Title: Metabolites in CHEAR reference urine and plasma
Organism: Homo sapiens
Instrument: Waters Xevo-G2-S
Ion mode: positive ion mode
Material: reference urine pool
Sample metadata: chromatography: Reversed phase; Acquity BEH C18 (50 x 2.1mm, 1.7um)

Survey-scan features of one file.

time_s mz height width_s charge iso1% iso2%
148 344.231 6.0e2 10 - - -
151 130.159 6.0e3 5 1 10 -
151 139.991 9.8e2 22 - - -
152 125.985 9.0e2 10 - - -
152 279.092 7.0e2 31 - - -
153 305.158 1.8e3 6 - - -
154 290.024 1.1e3 32 - - -
154 186.964 7.4e2 9 - - -
155 247.111 1.1e3 7 - - -
155 416.001 5.2e2 8 - - -
156 265.118 5.6e4 6 1 15 -
156 287.099 8.4e3 8 1 14 -
156 364.036 3.4e3 6 - - -
156 364.019 8.0e2 7 - - -
156 290.035 6.5e2 10 - - -
156 136.075 5.5e2 7 - - -
157 130.050 4.6e3 8 - - -
157 274.046 2.0e3 6 - - -
157 582.147 1.8e3 5 1 36 -
157 310.170 9.1e2 7 - - -
157 364.055 6.9e2 6 - - -
160 141.981 5.8e2 13 - - -
161 322.890 7.6e2 7 - - -
161 184.992 6.1e2 14 - - -
161 236.939 5.9e2 21 - - -
161 205.956 5.7e2 5 - - -
162 167.004 5.9e2 7 - - -
162 303.881 5.5e2 8 - - -
163 184.985 1.0e3 12 - - -
165 125.982 9.6e2 7 - - -
165 182.994 6.3e2 12 - - -
166 290.016 6.5e2 7 - - -
166 258.888 5.8e2 11 - - -
167 286.886 6.2e2 13 - - -
167 236.932 5.6e2 6 - - -
168 388.255 1.1e3 16 - - -
168 141.983 6.7e2 24 - - -
168 303.892 6.2e2 7 - - -
168 218.976 5.2e2 17 - - -
169 125.986 1.4e3 18 - - -
